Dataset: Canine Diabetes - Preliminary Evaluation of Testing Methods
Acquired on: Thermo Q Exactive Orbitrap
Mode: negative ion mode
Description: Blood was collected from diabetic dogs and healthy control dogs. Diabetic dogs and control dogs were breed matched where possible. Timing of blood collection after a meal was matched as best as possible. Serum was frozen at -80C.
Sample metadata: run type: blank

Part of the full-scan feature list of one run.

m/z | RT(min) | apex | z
299.2590 | 15.08 | 2.6e4 | -
137.8977 | 15.08 | 2.2e4 | -
144.0316 | 15.08 | 2.5e4 | -
839.5992 | 15.09 | 2.1e4 | -
185.0830 | 15.10 | 3.7e4 | -
203.0937 | 15.10 | 2.1e4 | -
838.6057 | 15.10 | 3.7e4 | -
117.0458 | 15.10 | 3.1e4 | -
116.9613 | 15.11 | 1.3e5 | -
216.0890 | 15.11 | 4.2e4 | -
168.0777 | 15.11 | 3.6e4 | -
81.0453 | 15.11 | 3.5e4 | -
223.0737 | 15.11 | 3.5e4 | -
150.9977 | 15.12 | 2.2e4 | -
269.2120 | 15.12 | 4.6e4 | -
84.0198 | 15.12 | 3.2e4 | -
200.8589 | 15.12 | 3.1e4 | -
158.0359 | 15.12 | 2.9e4 | -
172.8709 | 15.13 | 2.6e4 | -
924.5081 | 15.15 | 3.6e4 | -
115.0515 | 15.15 | 3.4e4 | -
165.9350 | 15.16 | 2.9e4 | -
180.9234 | 15.16 | 2.3e4 | -
189.0417 | 15.16 | 3.3e4 | -
178.8420 | 15.17 | 2.2e4 | -
154.0622 | 15.18 | 6.1e4 | -
151.0624 | 15.18 | 5.9e4 | -
141.0305 | 15.18 | 5.6e4 | -
138.0309 | 15.18 | 4.4e4 | -
182.0565 | 15.18 | 4.2e4 | -
167.0573 | 15.18 | 4.2e4 | -
205.0730 | 15.18 | 4.1e4 | -
168.0414 | 15.18 | 4.0e4 | -
153.0306 | 15.18 | 3.9e4 | -
130.0286 | 15.18 | 3.7e4 | -
212.9792 | 15.18 | 3.5e4 | -
144.0443 | 15.18 | 3.4e4 | -
139.0512 | 15.18 | 3.4e4 | -
178.0735 | 15.18 | 3.3e4 | -
143.0460 | 15.18 | 3.1e4 | -
181.0731 | 15.18 | 3.1e4 | -
110.0249 | 15.18 | 2.8e4 | -
203.0574 | 15.18 | 2.8e4 | -
173.0577 | 15.18 | 2.8e4 | -
136.0150 | 15.18 | 2.8e4 | -
218.0683 | 15.18 | 2.6e4 | -
133.0155 | 15.18 | 2.5e4 | -
194.0568 | 15.18 | 2.5e4 | -
122.0554 | 15.18 | 2.4e4 | -
232.0835 | 15.18 | 2.4e4 | -
207.0886 | 15.18 | 2.3e4 | -
170.0569 | 15.18 | 2.3e4 | -
183.0420 | 15.18 | 2.2e4 | -
192.0891 | 15.18 | 2.2e4 | -
239.1047 | 15.18 | 2.1e4 | -
199.0736 | 15.18 | 4.2e4 | -
156.0315 | 15.18 | 3.7e4 | -
117.0288 | 15.18 | 3.5e4 | -
117.0458 | 15.18 | 3.1e4 | -
201.9061 | 15.18 | 3.1e4 | -
188.0942 | 15.18 | 2.8e4 | -
209.0678 | 15.18 | 2.5e4 | -
264.1606 | 15.18 | 2.2e4 | -
210.0785 | 15.19 | 5.9e4 | -
193.0728 | 15.19 | 4.5e4 | -
216.0889 | 15.19 | 4.5e4 | -
212.0942 | 15.19 | 3.7e4 | -
176.0465 | 15.19 | 3.5e4 | -
162.0782 | 15.19 | 3.4e4 | -
81.0453 | 15.19 | 3.3e4 | -
200.0941 | 15.19 | 3.3e4 | -
237.0892 | 15.19 | 3.1e4 | -
128.0254 | 15.19 | 3.0e4 | -
180.0778 | 15.19 | 2.7e4 | -
168.0312 | 15.19 | 2.3e4 | -
217.0841 | 15.19 | 2.2e4 | -
851.5634 | 15.19 | 2.1e4 | -
158.0359 | 15.19 | 3.6e4 | -
90.9800 | 15.19 | 3.3e4 | -
176.0578 | 15.19 | 2.8e4 | -
132.0318 | 15.19 | 3.8e4 | -
130.8779 | 15.19 | 2.5e4 | -
840.5812 | 15.20 | 2.5e4 | -
156.0566 | 15.21 | 6.0e4 | -
117.0605 | 15.22 | 2.3e4 | -
116.7960 | 15.22 | 2.1e4 | -
133.0599 | 15.23 | 4.0e4 | -
119.0487 | 15.23 | 4.0e4 | -
211.0737 | 15.23 | 3.4e4 | -
239.1048 | 15.23 | 2.8e4 | -
792.5320 | 15.23 | 2.5e4 | -
885.5487 | 15.23 | 2.2e4 | -
138.8601 | 15.23 | 2.1e4 | -
116.9627 | 15.25 | 1.2e5 | -
925.5102 | 15.26 | 2.3e4 | -
144.0442 | 15.27 | 3.7e4 | -
178.0735 | 15.27 | 2.9e4 | -
125.0549 | 15.27 | 2.9e4 | -
158.0359 | 15.27 | 2.8e4 | -
168.0777 | 15.27 | 3.6e4 | -
158.0550 | 15.27 | 3.1e4 | -
204.9348 | 15.27 | 2.2e4 | -
87.0196 | 15.28 | 2.6e4 | -
201.0891 | 15.28 | 2.5e4 | -
329.2331 | 15.28 | 2.1e4 | -
846.5624 | 15.29 | 2.7e4 | -
269.1312 | 15.29 | 2.6e4 | -
212.0941 | 15.30 | 3.0e4 | -
172.0517 | 15.30 | 2.1e4 | -
96.0327 | 15.31 | 2.5e4 | -
130.9364 | 15.31 | 2.4e4 | -
94.9804 | 15.31 | 2.7e4 | -
132.0317 | 15.33 | 4.7e4 | -
204.0888 | 15.33 | 4.6e4 | -
162.0782 | 15.33 | 3.7e4 | -
158.0359 | 15.33 | 3.7e4 | -
110.0249 | 15.33 | 3.2e4 | -
144.0316 | 15.33 | 3.0e4 | -
105.0329 | 15.33 | 2.6e4 | -
144.0201 | 15.33 | 2.4e4 | -
230.1044 | 15.33 | 2.2e4 | -
174.0671 | 15.33 | 3.5e4 | -
170.0563 | 15.33 | 2.4e4 | -
207.0886 | 15.33 | 2.1e4 | -
176.8431 | 15.34 | 2.6e4 | -
223.0737 | 15.34 | 4.3e4 | -
115.0515 | 15.34 | 3.9e4 | -
187.0735 | 15.34 | 3.6e4 | -
140.0254 | 15.34 | 3.0e4 | -
188.0941 | 15.34 | 3.0e4 | -
149.0547 | 15.34 | 2.9e4 | -
226.0843 | 15.34 | 2.9e4 | -
165.0193 | 15.34 | 2.5e4 | -
160.0703 | 15.34 | 2.4e4 | -
140.9396 | 15.34 | 2.2e4 | -
166.0621 | 15.35 | 7.9e4 | -
193.0728 | 15.35 | 5.7e4 | -
168.0776 | 15.35 | 5.5e4 | -
119.9330 | 15.35 | 5.3e4 | -
125.9289 | 15.35 | 5.3e4 | -
114.0195 | 15.35 | 4.7e4 | -
126.0670 | 15.35 | 4.6e4 | -
205.0729 | 15.35 | 4.2e4 | -
167.0573 | 15.35 | 3.6e4 | -
182.0567 | 15.35 | 3.6e4 | -
158.0550 | 15.35 | 3.4e4 | -
96.0087 | 15.35 | 3.3e4 | -
75.0082 | 15.35 | 3.3e4 | -
157.0616 | 15.35 | 3.1e4 | -
189.0415 | 15.35 | 3.0e4 | -
241.0841 | 15.35 | 2.9e4 | -
172.0279 | 15.35 | 2.8e4 | -
220.0839 | 15.35 | 2.6e4 | -
112.0405 | 15.35 | 2.6e4 | -
215.0686 | 15.35 | 2.5e4 | -
226.0734 | 15.35 | 2.5e4 | -
151.0510 | 15.35 | 2.4e4 | -
153.0307 | 15.35 | 2.3e4 | -
214.0835 | 15.35 | 2.2e4 | -
101.0355 | 15.35 | 2.1e4 | -
217.0840 | 15.35 | 2.1e4 | -
290.8536 | 15.35 | 2.6e4 | -
332.8461 | 15.36 | 2.4e4 | -
141.0207 | 15.36 | 9.8e4 | -
118.0045 | 15.36 | 6.3e4 | -
144.0444 | 15.36 | 4.4e4 | -
168.0314 | 15.36 | 3.4e4 | -
203.0572 | 15.36 | 3.0e4 | -
158.0722 | 15.37 | 2.7e4 | -
130.0285 | 15.37 | 3.9e4 | -
93.0203 | 15.37 | 2.6e4 | -
925.5102 | 15.39 | 2.3e4 | -
203.0938 | 15.39 | 3.0e4 | -
88.9876 | 15.39 | 2.9e4 | -
157.0616 | 15.39 | 2.6e4 | -
208.0628 | 15.39 | 2.2e4 | -
196.0250 | 15.40 | 3.3e4 | -
195.9057 | 15.40 | 2.4e4 | -
165.9058 | 15.41 | 3.2e4 | -
139.0512 | 15.41 | 3.1e4 | -
199.0625 | 15.41 | 3.0e4 | -
154.0411 | 15.41 | 2.5e4 | -
851.5642 | 15.41 | 2.1e4 | -
86.0244 | 15.42 | 2.1e4 | -
96.0327 | 15.42 | 3.3e4 | -
820.5613 | 15.42 | 3.0e4 | -
136.0150 | 15.42 | 2.6e4 | -
220.1467 | 15.43 | 1.0e5 | -
221.8003 | 15.43 | 2.5e4 | -
250.8874 | 15.43 | 2.2e4 | -
155.0461 | 15.43 | 4.6e4 | -
106.0700 | 15.43 | 4.0e4 | -
205.0729 | 15.43 | 3.9e4 | -
102.0097 | 15.43 | 3.7e4 | -
174.0422 | 15.43 | 3.7e4 | -
93.0202 | 15.43 | 3.6e4 | -
138.0310 | 15.43 | 3.6e4 | -
182.0565 | 15.43 | 2.6e4 | -
157.0616 | 15.43 | 2.5e4 | -
94.0296 | 15.43 | 2.4e4 | -
